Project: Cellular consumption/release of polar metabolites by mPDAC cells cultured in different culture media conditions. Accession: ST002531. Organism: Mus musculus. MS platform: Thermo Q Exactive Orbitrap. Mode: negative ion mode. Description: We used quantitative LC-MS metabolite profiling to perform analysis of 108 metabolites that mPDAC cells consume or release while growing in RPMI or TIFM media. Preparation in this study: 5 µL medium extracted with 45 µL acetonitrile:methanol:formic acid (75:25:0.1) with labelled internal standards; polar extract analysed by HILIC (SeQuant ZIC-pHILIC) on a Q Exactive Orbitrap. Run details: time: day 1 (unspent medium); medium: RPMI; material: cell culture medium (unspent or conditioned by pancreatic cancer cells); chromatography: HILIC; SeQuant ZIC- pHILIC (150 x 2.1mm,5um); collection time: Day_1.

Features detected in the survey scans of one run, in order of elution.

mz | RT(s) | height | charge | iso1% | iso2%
220.938 | 462 | 2.6e4 | - | - | -
335.074 | 462 | 2.3e4 | - | - | -
175.956 | 462 | 2.0e4 | - | - | -
423.072 | 462 | 2.0e4 | - | - | -
206.049 | 462 | 1.9e4 | - | - | -
85.005 | 462 | 1.9e4 | - | - | -
277.933 | 462 | 1.9e4 | - | - | -
148.064 | 462 | 1.8e4 | - | - | -
254.884 | 464 | 1.4e5 | - | - | -
186.079 | 464 | 7.2e4 | - | - | -
104.004 | 464 | 2.5e4 | - | - | -
87.046 | 464 | 1.9e4 | - | - | -
528.055 | 465 | 5.9e4 | 1 | 29 | -
368.017 | 465 | 4.5e4 | - | - | -
249.105 | 465 | 4.3e4 | - | - | -
116.076 | 465 | 4.1e4 | - | - | -
290.896 | 465 | 3.9e4 | - | - | -
458.063 | 465 | 3.6e4 | - | - | -
339.107 | 465 | 2.3e4 | - | - | -
94.971 | 465 | 2.2e4 | - | - | -
79.157 | 465 | 2.1e4 | - | - | -
334.157 | 465 | 2.1e4 | - | - | -
199.956 | 465 | 2.1e4 | - | - | -
380.085 | 465 | 1.8e4 | - | - | -
298.093 | 466 | 3.7e4 | - | - | -
865.174 | 466 | 2.3e4 | - | - | -
436.861 | 466 | 2.3e4 | - | - | -
227.852 | 466 | 1.8e4 | - | - | -
116.960 | 466 | 1.8e4 | - | - | -
101.025 | 467 | 5.1e4 | - | - | -
360.890 | 467 | 1.8e4 | - | - | -
313.933 | 468 | 1.4e5 | - | - | -
94.972 | 468 | 3.2e4 | - | - | -
164.985 | 468 | 3.0e4 | - | - | -
137.968 | 468 | 2.5e4 | - | - | -
423.940 | 468 | 1.8e4 | - | - | -
192.913 | 470 | 1.1e5 | - | - | -
210.933 | 470 | 8.0e4 | - | - | -
228.934 | 470 | 6.8e4 | - | - | -
236.955 | 470 | 6.3e4 | - | - | -
286.914 | 470 | 4.2e4 | - | - | -
115.004 | 470 | 3.9e4 | - | - | -
330.864 | 470 | 3.2e4 | - | - | -
332.862 | 470 | 3.0e4 | - | - | -
156.044 | 470 | 3.0e4 | - | - | -
143.036 | 470 | 2.9e4 | - | - | -
133.925 | 470 | 2.5e4 | - | - | -
206.951 | 470 | 2.5e4 | - | - | -
668.047 | 470 | 2.4e4 | - | - | -
288.911 | 470 | 2.2e4 | - | - | -
157.125 | 470 | 2.1e4 | - | - | -
145.985 | 470 | 2.0e4 | - | - | -
281.251 | 470 | 1.8e4 | - | - | -
463.860 | 470 | 1.8e4 | - | - | -
208.936 | 471 | 2.1e5 | - | - | -
198.956 | 471 | 1.3e5 | - | - | -
411.093 | 471 | 1.3e5 | 1 | 17 | -
370.872 | 471 | 4.0e4 | - | - | -
320.898 | 471 | 3.8e4 | - | - | -
233.976 | 471 | 2.6e4 | - | - | -
209.936 | 471 | 2.5e4 | - | - | -
160.951 | 471 | 2.3e4 | - | - | -
314.933 | 471 | 2.3e4 | - | - | -
406.905 | 471 | 2.2e4 | - | - | -
489.070 | 471 | 2.1e4 | - | - | -
185.966 | 471 | 2.0e4 | - | - | -
253.886 | 471 | 2.0e4 | - | - | -
343.066 | 471 | 1.8e4 | - | - | -
252.886 | 472 | 1.5e5 | - | - | -
292.894 | 472 | 7.1e4 | - | - | -
135.946 | 472 | 6.6e4 | - | - | -
122.968 | 472 | 6.2e4 | - | - | -
311.904 | 472 | 6.0e4 | - | - | -
77.015 | 472 | 5.3e4 | - | - | -
234.923 | 472 | 5.1e4 | - | - | -
184.969 | 472 | 5.1e4 | - | - | -
237.952 | 472 | 4.5e4 | - | - | -
162.961 | 472 | 4.2e4 | - | - | -
197.960 | 472 | 4.1e4 | - | - | -
414.879 | 472 | 3.8e4 | 1 | 39 | -
200.097 | 472 | 3.4e4 | - | - | -
155.948 | 472 | 3.4e4 | - | - | -
312.901 | 472 | 3.3e4 | - | - | -
156.945 | 472 | 2.3e4 | - | - | -
156.007 | 472 | 2.3e4 | - | - | -
335.046 | 472 | 2.1e4 | - | - | -
391.911 | 472 | 2.1e4 | - | - | -
297.920 | 472 | 2.0e4 | - | - | -
233.926 | 473 | 8.8e4 | - | - | -
188.941 | 473 | 8.4e4 | - | - | -
163.114 | 473 | 6.3e4 | - | - | -
347.025 | 473 | 3.8e4 | - | - | -
159.547 | 473 | 3.7e4 | - | - | -
116.036 | 473 | 2.3e4 | - | - | -
147.040 | 473 | 2.2e4 | - | - | -
293.893 | 473 | 2.0e4 | - | - | -
380.866 | 473 | 1.8e4 | - | - | -
120.050 | 474 | 4.1e4 | - | - | -
172.951 | 474 | 3.6e4 | - | - | -
172.971 | 474 | 1.9e4 | - | - | -
298.916 | 475 | 9.2e4 | - | - | -
94.978 | 475 | 7.4e4 | - | - | -
194.941 | 475 | 3.6e4 | - | - | -
134.974 | 475 | 3.1e4 | - | - | -
168.051 | 475 | 2.1e4 | - | - | -
355.069 | 477 | 6.1e4 | - | - | -
293.040 | 477 | 5.1e4 | - | - | -
210.046 | 477 | 2.9e4 | - | - | -
143.072 | 477 | 2.5e4 | - | - | -
104.004 | 477 | 2.4e4 | - | - | -
172.063 | 477 | 1.9e4 | - | - | -
288.023 | 478 | 1.6e5 | - | - | -
187.099 | 478 | 1.2e5 | 1 | 12 | -
103.016 | 478 | 2.4e4 | - | - | -
662.410 | 478 | 1.9e4 | - | - | -
94.985 | 479 | 5.2e4 | - | - | -
289.108 | 479 | 2.1e4 | - | - | -
301.127 | 480 | 8.4e4 | - | - | -
276.014 | 480 | 6.3e4 | - | - | -
433.197 | 480 | 4.1e4 | - | - | -
215.094 | 480 | 4.0e4 | - | - | -
180.099 | 480 | 4.0e4 | - | - | -
100.934 | 480 | 2.2e4 | - | - | -
416.009 | 481 | 1.1e5 | - | - | -
339.031 | 481 | 1.0e5 | - | - | -
117.930 | 481 | 7.5e4 | - | - | -
118.070 | 481 | 7.4e4 | - | - | -
340.028 | 481 | 5.1e4 | - | - | -
74.024 | 481 | 4.0e4 | - | - | -
94.973 | 481 | 3.1e4 | - | - | -
94.990 | 481 | 2.9e4 | - | - | -
166.995 | 481 | 2.5e4 | - | - | -
297.155 | 481 | 2.0e4 | - | - | -
276.160 | 483 | 1.5e5 | - | - | -
285.123 | 483 | 1.2e5 | - | - | -
354.035 | 483 | 4.6e4 | - | - | -
265.150 | 483 | 4.1e4 | - | - | -
359.980 | 483 | 1.9e4 | - | - | -
218.054 | 484 | 1.8e5 | - | - | -
495.118 | 484 | 5.5e4 | - | - | -
323.050 | 484 | 5.1e4 | - | - | -
135.031 | 484 | 4.1e4 | - | - | -
234.057 | 484 | 3.3e4 | - | - | -
127.949 | 484 | 3.2e4 | - | - | -
320.557 | 484 | 2.8e4 | - | - | -
164.075 | 485 | 1.9e5 | - | - | -
118.993 | 485 | 1.5e5 | - | - | -
115.987 | 485 | 3.9e4 | - | - | -
115.949 | 485 | 3.5e4 | - | - | -
74.206 | 485 | 3.1e4 | - | - | -
312.355 | 485 | 2.8e4 | - | - | -
74.024 | 486 | 1.6e5 | - | - | -
424.130 | 486 | 1.4e5 | - | - | -
188.094 | 486 | 1.3e5 | - | - | -
261.053 | 486 | 1.0e5 | - | - | -
120.067 | 486 | 9.9e4 | - | - | -
91.949 | 486 | 8.4e4 | - | - | -
284.026 | 486 | 6.5e4 | - | - | -
556.218 | 486 | 4.5e4 | - | - | -
98.799 | 486 | 4.4e4 | - | - | -
188.480 | 486 | 4.2e4 | - | - | -
132.031 | 487 | 1.6e5 | - | - | -
156.101 | 487 | 1.4e5 | - | - | -
154.072 | 487 | 8.9e4 | - | - | -
222.051 | 487 | 7.7e4 | - | - | -
350.358 | 487 | 7.2e4 | - | - | -
137.987 | 487 | 7.1e4 | - | - | -
159.487 | 487 | 6.8e4 | - | - | -
149.316 | 487 | 6.1e4 | - | - | -
257.005 | 487 | 6.0e4 | - | - | -
290.140 | 487 | 5.8e4 | - | - | -
92.470 | 487 | 5.4e4 | - | - | -
133.993 | 487 | 5.2e4 | - | - | -
97.521 | 487 | 4.9e4 | - | - | -
271.319 | 487 | 4.8e4 | - | - | -
294.403 | 487 | 4.6e4 | - | - | -
98.940 | 487 | 4.6e4 | - | - | -
608.038 | 487 | 4.3e4 | - | - | -
90.446 | 487 | 4.0e4 | - | - | -
98.815 | 487 | 3.9e4 | - | - | -
74.531 | 487 | 3.8e4 | - | - | -
156.094 | 488 | 2.1e5 | - | - | -
136.053 | 488 | 1.9e5 | - | - | -
417.141 | 488 | 1.5e5 | - | - | -
381.119 | 488 | 1.3e5 | - | - | -
85.013 | 488 | 1.1e5 | - | - | -
340.991 | 488 | 8.9e4 | - | - | -
123.049 | 488 | 8.7e4 | - | - | -
189.078 | 488 | 8.0e4 | - | - | -
865.188 | 488 | 7.7e4 | - | - | -
98.817 | 488 | 7.3e4 | - | - | -
256.743 | 488 | 6.3e4 | - | - | -
115.981 | 488 | 6.3e4 | - | - | -
360.118 | 488 | 5.8e4 | - | - | -
74.843 | 488 | 5.7e4 | - | - | -
144.137 | 488 | 5.6e4 | - | - | -
484.228 | 488 | 5.5e4 | - | - | -
469.731 | 488 | 5.5e4 | - | - | -
80.040 | 488 | 5.0e4 | - | - | -
125.903 | 488 | 4.8e4 | - | - | -
121.884 | 488 | 4.7e4 | - | - | -
93.443 | 488 | 4.4e4 | - | - | -
97.989 | 488 | 4.3e4 | - | - | -
108.137 | 488 | 4.0e4 | - | - | -
80.289 | 490 | 2.2e5 | - | - | -
118.042 | 490 | 2.1e5 | - | - | -
159.543 | 490 | 1.6e5 | - | - | -
638.160 | 490 | 1.4e5 | - | - | -
477.241 | 490 | 1.3e5 | - | - | -
96.010 | 490 | 1.1e5 | - | - | -
140.073 | 490 | 9.6e4 | - | - | -
159.601 | 490 | 8.4e4 | - | - | -
335.149 | 490 | 8.2e4 | - | - | -
343.134 | 490 | 8.0e4 | - | - | -
168.752 | 490 | 7.7e4 | - | - | -
259.050 | 490 | 7.3e4 | - | - | -
350.364 | 490 | 7.2e4 | - | - | -
98.820 | 490 | 7.1e4 | - | - | -
115.004 | 490 | 7.0e4 | - | - | -
294.400 | 490 | 6.8e4 | - | - | -
216.296 | 490 | 6.8e4 | - | - | -
166.967 | 490 | 6.8e4 | - | - | -
668.120 | 490 | 6.5e4 | - | - | -
436.951 | 490 | 6.5e4 | - | - | -
74.218 | 490 | 6.3e4 | - | - | -
261.086 | 490 | 6.3e4 | - | - | -
262.051 | 490 | 6.2e4 | - | - | -
104.413 | 490 | 6.2e4 | - | - | -
133.056 | 490 | 5.8e4 | - | - | -
85.204 | 490 | 5.7e4 | - | - | -
146.693 | 490 | 5.6e4 | - | - | -
189.098 | 490 | 5.5e4 | - | - | -
119.312 | 490 | 5.5e4 | - | - | -
90.031 | 490 | 5.5e4 | - | - | -
205.875 | 490 | 5.4e4 | - | - | -
152.924 | 490 | 5.3e4 | - | - | -
105.986 | 490 | 5.2e4 | - | - | -
506.352 | 490 | 5.2e4 | - | - | -
88.799 | 490 | 5.1e4 | - | - | -
188.417 | 490 | 5.1e4 | - | - | -
261.038 | 490 | 4.6e4 | - | - | -
258.003 | 490 | 4.5e4 | - | - | -
82.637 | 490 | 4.5e4 | - | - | -
94.773 | 490 | 4.5e4 | - | - | -
109.795 | 490 | 4.5e4 | - | - | -
99.418 | 490 | 4.5e4 | - | - | -
136.086 | 490 | 4.3e4 | - | - | -
74.238 | 490 | 4.2e4 | - | - | -
80.141 | 490 | 4.2e4 | - | - | -
86.409 | 490 | 3.9e4 | - | - | -
84.870 | 490 | 3.6e4 | - | - | -
113.227 | 490 | 3.6e4 | - | - | -
84.115 | 490 | 3.4e4 | - | - | -
71.795 | 490 | 3.4e4 | - | - | -
72.391 | 490 | 3.3e4 | - | - | -
82.274 | 490 | 3.2e4 | - | - | -
198.036 | 491 | 1.8e5 | - | - | -
282.036 | 491 | 1.0e5 | - | - | -
523.373 | 491 | 9.5e4 | - | - | -
89.043 | 491 | 8.9e4 | - | - | -
218.072 | 491 | 8.5e4 | - | - | -
398.133 | 491 | 7.0e4 | - | - | -
138.018 | 491 | 6.8e4 | - | - | -
159.483 | 491 | 6.5e4 | - | - | -
162.539 | 491 | 6.5e4 | - | - | -
586.768 | 491 | 6.2e4 | - | - | -
384.524 | 491 | 6.2e4 | - | - | -
264.923 | 491 | 5.6e4 | - | - | -
241.096 | 491 | 5.6e4 | - | - | -
232.614 | 491 | 5.4e4 | - | - | -
237.872 | 491 | 5.2e4 | - | - | -
287.176 | 491 | 5.0e4 | - | - | -
165.602 | 491 | 4.7e4 | - | - | -
395.752 | 491 | 4.6e4 | - | - | -
78.090 | 491 | 4.4e4 | - | - | -
150.204 | 491 | 4.3e4 | - | - | -
85.250 | 491 | 4.2e4 | - | - | -
262.058 | 491 | 4.2e4 | - | - | -
74.229 | 491 | 4.0e4 | - | - | -
115.974 | 491 | 3.9e4 | - | - | -
74.220 | 491 | 3.8e4 | - | - | -
74.209 | 491 | 3.8e4 | - | - | -
81.197 | 491 | 3.6e4 | - | - | -
73.602 | 491 | 3.5e4 | - | - | -
74.216 | 491 | 3.3e4 | - | - | -
321.163 | 492 | 1.9e5 | - | - | -
157.083 | 492 | 1.4e5 | - | - | -
191.053 | 492 | 1.2e5 | - | - | -
312.163 | 492 | 1.2e5 | - | - | -
865.161 | 492 | 1.0e5 | - | - | -
96.985 | 492 | 1.0e5 | - | - | -
383.126 | 492 | 8.2e4 | - | - | -
524.208 | 492 | 7.3e4 | - | - | -
242.043 | 492 | 7.2e4 | - | - | -
250.851 | 492 | 6.1e4 | - | - | -
119.946 | 492 | 6.0e4 | - | - | -
184.704 | 492 | 5.9e4 | - | - | -
753.655 | 492 | 5.8e4 | - | - | -
245.158 | 492 | 5.8e4 | - | - | -
85.193 | 492 | 5.7e4 | - | - | -
76.040 | 492 | 4.6e4 | - | - | -
115.602 | 492 | 4.6e4 | - | - | -
115.968 | 492 | 4.6e4 | - | - | -
98.806 | 492 | 4.5e4 | - | - | -
117.436 | 492 | 4.3e4 | - | - | -
541.273 | 492 | 4.2e4 | - | - | -
74.227 | 492 | 3.8e4 | - | - | -
79.106 | 492 | 3.8e4 | - | - | -
93.007 | 492 | 3.5e4 | - | - | -
359.137 | 493 | 1.9e5 | - | - | -
240.062 | 493 | 1.9e5 | - | - | -
202.050 | 493 | 1.5e5 | - | - | -
154.063 | 493 | 1.2e5 | - | - | -
553.841 | 493 | 9.7e4 | - | - | -
662.405 | 493 | 9.1e4 | - | - | -
321.092 | 493 | 9.0e4 | - | - | -
423.932 | 493 | 6.3e4 | - | - | -
301.903 | 493 | 6.0e4 | - | - | -
242.105 | 493 | 5.9e4 | - | - | -
115.977 | 493 | 5.8e4 | - | - | -
107.594 | 493 | 4.4e4 | - | - | -
194.060 | 493 | 4.3e4 | - | - | -
128.692 | 493 | 4.1e4 | - | - | -
130.846 | 493 | 4.0e4 | - | - | -
74.222 | 493 | 4.0e4 | - | - | -
87.592 | 493 | 4.0e4 | - | - | -
86.021 | 493 | 3.8e4 | - | - | -
111.491 | 493 | 3.1e4 | - | - | -
184.063 | 494 | 1.5e5 | - | - | -
273.103 | 494 | 1.4e5 | - | - | -
105.020 | 494 | 1.2e5 | - | - | -
105.001 | 494 | 9.2e4 | - | - | -
269.096 | 494 | 7.1e4 | - | - | -
336.152 | 494 | 6.6e4 | - | - | -
282.002 | 494 | 6.1e4 | - | - | -
221.007 | 494 | 5.2e4 | - | - | -
211.733 | 494 | 4.9e4 | - | - | -
89.206 | 494 | 4.4e4 | - | - | -
173.091 | 494 | 4.3e4 | - | - | -
308.015 | 494 | 4.1e4 | - | - | -
133.802 | 494 | 3.7e4 | - | - | -
156.053 | 496 | 1.1e5 | - | - | -
293.178 | 496 | 6.6e4 | - | - | -
523.382 | 496 | 5.3e4 | - | - | -
234.057 | 496 | 4.2e4 | - | - | -
238.004 | 497 | 2.2e5 | - | - | -
135.046 | 497 | 8.1e4 | - | - | -
323.050 | 497 | 6.7e4 | - | - | -
125.901 | 497 | 3.0e4 | - | - | -
143.109 | 497 | 2.9e4 | - | - | -
225.073 | 498 | 8.0e4 | - | - | -
502.107 | 498 | 5.0e4 | - | - | -
138.027 | 498 | 4.4e4 | - | - | -
304.018 | 498 | 4.2e4 | - | - | -
236.006 | 499 | 1.9e5 | - | - | -
503.104 | 499 | 1.1e5 | - | - | -
301.128 | 499 | 8.2e4 | - | - | -
495.118 | 499 | 6.4e4 | - | - | -
384.166 | 499 | 5.1e4 | - | - | -
256.238 | 499 | 3.9e4 | - | - | -
114.935 | 499 | 3.6e4 | - | - | -
345.181 | 499 | 3.5e4 | - | - | -
128.998 | 499 | 3.0e4 | - | - | -
104.004 | 499 | 2.2e4 | - | - | -
115.921 | 500 | 3.3e4 | - | - | -
107.935 | 500 | 2.3e4 | - | - | -
149.996 | 500 | 2.1e4 | - | - | -
156.060 | 501 | 1.3e5 | - | - | -
415.013 | 501 | 6.8e4 | - | - | -
325.187 | 501 | 4.6e4 | 1 | 25 | -
424.071 | 501 | 3.7e4 | - | - | -
297.155 | 501 | 2.1e4 | - | - | -
238.110 | 501 | 2.1e4 | - | - | -
276.014 | 503 | 1.2e5 | - | - | -
294.024 | 503 | 5.3e4 | - | - | -
493.987 | 503 | 4.9e4 | - | - | -
140.987 | 503 | 2.4e4 | - | - | -
91.023 | 503 | 2.0e4 | - | - | -
175.062 | 504 | 2.7e4 | - | - | -
339.203 | 504 | 2.6e4 | - | - | -
184.038 | 504 | 2.1e4 | - | - | -
511.998 | 505 | 4.2e4 | - | - | -
137.942 | 505 | 4.1e4 | - | - | -
258.003 | 505 | 3.6e4 | - | - | -
302.674 | 505 | 3.0e4 | - | - | -
133.924 | 505 | 1.8e4 | - | - | -
135.946 | 506 | 1.1e5 | - | - | -
94.978 | 506 | 8.5e4 | - | - | -
273.885 | 506 | 5.5e4 | - | - | -
123.990 | 506 | 2.9e4 | - | - | -
121.030 | 506 | 2.3e4 | - | - | -
516.088 | 506 | 2.1e4 | - | - | -
195.907 | 507 | 2.2e5 | - | - | -
172.951 | 507 | 4.7e4 | - | - | -
94.994 | 507 | 3.4e4 | - | - | -
362.061 | 507 | 3.0e4 | - | - | -
98.025 | 507 | 2.9e4 | - | - | -
164.037 | 507 | 2.8e4 | - | - | -
406.905 | 507 | 2.7e4 | - | - | -
129.040 | 507 | 1.9e4 | - | - | -
